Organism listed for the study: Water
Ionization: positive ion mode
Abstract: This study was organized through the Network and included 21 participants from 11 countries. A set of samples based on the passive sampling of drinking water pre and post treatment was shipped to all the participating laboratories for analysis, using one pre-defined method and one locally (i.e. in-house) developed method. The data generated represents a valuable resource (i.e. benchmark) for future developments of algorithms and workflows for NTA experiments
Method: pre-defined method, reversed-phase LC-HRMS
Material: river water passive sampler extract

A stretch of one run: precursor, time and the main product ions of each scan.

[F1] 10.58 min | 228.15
|No.|Ion m/z|rel. int.|
|---|---|---|
|1|105.069|999|
|2|119.082|923|
|3|91.051|765|
|4|119.085|752|
|5|93.068|719|
|6|55.053|648|
|7|107.084|646|
|8|129.067|627|
|9|131.085|617|
|10|81.068|582|
|11|131.081|576|
|12|133.098|573|
|13|145.102|564|
|14|145.099|553|
|15|157.098|539|
|16|77.037|534|
|17|143.083|533|
|18|79.053|496|
|19|128.060|469|
|20|159.115|458|
|21|171.116|450|
|22|115.053|448|
|23|142.076|437|
|24|67.054|415|
|25|143.080|414|
|26|155.084|408|
|27|109.098|397|
|28|115.050|387|
|29|67.052|379|
|30|141.067|365|
|31|179.085|364|
|32|117.067|360|
|33|169.099|358|
|34|147.115|348|
|35|178.076|344|
|36|159.119|341|

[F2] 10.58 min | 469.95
|No.|Ion m/z|rel. int.|
|---|---|---|
|1|466.318|999|
|2|466.309|805|
|3|459.236|619|
|4|236.146|599|
|5|461.230|519|
|6|459.230|511|
|7|465.270|502|
|8|466.327|472|
|9|443.250|423|
|10|453.218|411|
|11|443.173|410|
|12|457.235|410|
|13|443.235|404|
|14|455.241|391|
|15|401.217|388|
|16|445.230|383|
|17|459.263|383|
|18|443.218|364|
|19|459.194|364|
|20|445.239|358|
|21|447.243|358|

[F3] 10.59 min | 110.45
|No.|Ion m/z|rel. int.|
|---|---|---|
|1|58.064|999|
|2|59.072|266|
|3|62.927|221|
|4|77.037|125|
|5|91.053|99|
|6|67.052|81|
|7|55.053|80|
|8|65.037|77|
|9|51.022|68|
|10|79.051|65|
|11|79.055|62|
|12|91.055|57|
|13|77.041|56|
|14|64.924|53|
|15|64.926|53|
|16|105.067|53|
|17|93.046|45|
|18|93.042|45|
|19|103.952|34|
|20|93.039|26|
|21|53.037|23|
|22|80.971|22|
|23|69.043|20|
|24|66.033|20|
|25|69.069|20|

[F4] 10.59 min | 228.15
|No.|Ion m/z|rel. int.|
|---|---|---|
|1|105.067|999|
|2|105.070|970|
|3|119.082|969|
|4|91.053|767|
|5|93.069|724|
|6|131.085|683|
|7|145.101|620|
|8|133.100|559|
|9|77.037|558|
|10|145.097|535|
|11|55.053|534|
|12|81.069|528|
|13|115.053|521|
|14|128.060|501|
|15|131.081|498|
|16|129.067|488|
|17|143.083|485|
|18|142.076|480|
|19|107.083|462|
|20|95.084|461|
|21|79.053|460|
|22|157.101|433|
|23|67.053|418|
|24|157.098|394|
|25|165.067|392|
|26|142.073|391|
|27|59.047|386|
|28|147.115|385|
|29|159.115|383|
|30|107.086|382|
|31|79.051|371|
|32|117.069|367|
|33|69.068|366|
|34|121.099|365|
|35|141.070|357|
|36|109.101|342|

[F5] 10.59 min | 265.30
|No.|Ion m/z|rel. int.|
|---|---|---|
|1|119.084|999|
|2|145.099|859|
|3|115.053|694|
|4|157.100|632|
|5|105.069|614|
|6|91.051|587|
|7|171.115|563|
|8|133.100|534|
|9|107.083|512|
|10|131.083|498|
|11|143.082|467|
|12|129.069|465|
|13|169.099|436|
|14|161.096|428|
|15|157.103|423|
|16|121.099|420|
|17|147.079|418|
|18|183.113|414|
|19|143.087|402|
|20|141.067|397|
|21|107.086|390|
|22|159.115|384|
|23|55.052|381|
|24|156.088|380|
|25|117.069|378|
|26|133.097|374|
|27|165.069|374|
|28|182.109|374|
|29|169.102|362|
|30|109.098|355|
|31|185.134|349|
|32|81.067|341|
|33|57.066|335|
|34|159.080|327|
|35|155.088|325|
|36|171.081|324|

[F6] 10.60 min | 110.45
|No.|Ion m/z|rel. int.|
|---|---|---|
|1|58.064|999|
|2|62.927|290|
|3|59.072|278|
|4|77.037|210|
|5|91.053|162|
|6|65.037|155|
|7|55.052|120|
|8|67.053|108|
|9|79.051|107|
|10|55.054|85|
|11|51.022|76|
|12|93.043|76|
|13|105.069|58|
|14|64.926|57|
|15|64.924|56|
|16|81.068|47|
|17|103.955|42|
|18|103.951|35|
|19|53.038|35|
|20|66.034|34|
|21|69.041|33|
|22|103.051|32|
|23|69.068|32|
|24|93.065|31|
|25|53.036|30|
|26|67.057|29|
|27|80.048|28|
|28|78.041|26|
|29|57.032|26|
|30|81.072|26|
|31|55.016|25|
|32|95.084|25|
|33|66.037|23|
|34|107.048|23|
|35|57.034|22|
|36|50.014|22|

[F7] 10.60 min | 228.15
|No.|Ion m/z|rel. int.|
|---|---|---|
|1|105.069|999|
|2|91.053|787|
|3|119.082|772|
|4|93.068|695|
|5|55.052|689|
|6|145.099|621|
|7|131.083|568|
|8|115.053|558|
|9|129.066|553|
|10|143.083|544|
|11|133.100|519|
|12|107.083|497|
|13|145.095|482|
|14|81.068|479|
|15|129.069|471|
|16|157.101|441|
|17|117.069|439|
|18|128.058|429|
|19|95.084|426|
|20|157.098|422|
|21|142.074|418|
|22|159.117|403|
|23|79.052|398|
|24|77.037|394|
|25|67.052|389|
|26|121.099|380|
|27|143.080|377|
|28|141.070|357|
|29|165.067|353|
|30|159.112|343|
|31|155.081|342|
|32|171.113|338|
|33|169.102|336|
|34|121.062|320|
|35|169.099|318|
|36|57.068|316|

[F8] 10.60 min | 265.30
|No.|Ion m/z|rel. int.|
|---|---|---|
|1|115.051|999|
|2|143.082|627|
|3|157.101|602|
|4|131.085|573|
|5|119.084|567|
|6|105.069|557|
|7|159.114|513|
|8|157.096|476|
|9|145.097|469|
|10|107.081|445|
|11|95.084|428|
|12|107.084|425|
|13|171.115|421|
|14|155.085|419|
|15|185.130|416|
|16|173.096|413|
|17|171.118|405|
|18|91.051|386|
|19|133.098|380|
|20|183.114|380|
|21|169.099|380|
|22|109.100|379|
|23|155.081|371|
|24|91.054|367|
|25|142.076|361|
|26|145.102|356|
|27|183.111|356|
|28|129.066|352|
|29|171.109|352|
|30|159.078|350|
|31|173.091|345|
|32|79.053|342|
|33|185.134|340|
|34|121.096|324|
|35|181.101|324|
|36|197.132|304|

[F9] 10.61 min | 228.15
|No.|Ion m/z|rel. int.|
|---|---|---|
|1|105.067|999|
|2|105.070|972|
|3|119.085|961|
|4|91.054|860|
|5|93.069|838|
|6|77.038|748|
|7|81.068|712|
|8|55.052|682|
|9|107.084|679|
|10|131.081|631|
|11|133.100|622|
|12|157.100|619|
|13|145.099|609|
|14|143.082|599|
|15|129.067|591|
|16|159.115|582|
|17|115.054|570|
|18|115.051|552|
|19|95.085|548|
|20|79.053|529|
|21|79.051|511|
|22|95.083|493|
|23|121.062|486|
|24|128.060|481|
|25|109.100|452|
|26|67.054|447|
|27|147.115|443|
|28|171.115|438|
|29|121.099|434|
|30|141.069|434|
|31|67.052|431|
|32|159.112|425|
|33|133.095|417|
|34|142.076|413|
|35|155.084|400|
|36|165.067|396|

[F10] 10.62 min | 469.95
|No.|Ion m/z|rel. int.|
|---|---|---|
|1|459.230|999|
|2|459.257|860|
|3|459.269|840|
|4|461.242|810|
|5|443.215|777|
|6|457.196|773|
|7|447.211|759|
|8|445.221|754|
|9|457.202|740|
|10|463.243|738|
|11|447.231|737|
|12|445.212|735|
|13|453.248|707|
|14|443.224|686|
|15|457.190|679|
|16|436.215|678|
|17|467.246|678|

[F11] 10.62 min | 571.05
|No.|Ion m/z|rel. int.|
|---|---|---|
|1|521.345|999|
|2|527.288|807|
|3|567.295|785|
|4|515.250|743|
|5|555.266|721|
|6|527.317|715|
|7|525.298|712|
|8|515.298|706|
|9|543.280|697|
|10|529.282|694|
|11|513.280|677|
|12|521.265|659|
|13|541.286|657|
|14|513.245|647|
|15|549.258|643|
|16|519.260|634|
|17|537.260|629|
|18|515.231|628|
|19|557.282|621|
|20|539.296|614|
|21|523.238|604|
|22|525.266|604|
|23|523.273|602|
|24|561.313|601|
|25|535.264|599|
|26|545.281|593|
|27|559.329|578|
|28|563.317|576|

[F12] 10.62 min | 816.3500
|No.|Ion m/z|rel. int.|
|---|---|---|
|1|673.333|999|
|2|723.279|912|
|3|673.344|901|
|4|703.393|840|
|5|655.275|830|
|6|673.355|815|
|7|649.291|806|
|8|675.279|766|
|9|691.400|760|
|10|665.328|741|
|11|697.348|718|
|12|657.361|716|
|13|645.334|707|
|14|677.371|703|
|15|669.357|697|
|16|647.357|690|
|17|651.306|688|
|18|703.370|662|
|19|651.342|658|
|20|667.263|656|
|21|703.381|650|
|22|651.378|648|
|23|641.289|639|
|24|699.351|637|
|25|661.366|635|
|26|649.341|622|
|27|672.441|620|
|28|691.359|620|
|29|707.367|620|
|30|643.235|614|
|31|701.365|603|
|32|765.299|593|
|33|701.354|586|
|34|679.327|582|
|35|719.369|582|
|36|673.238|578|
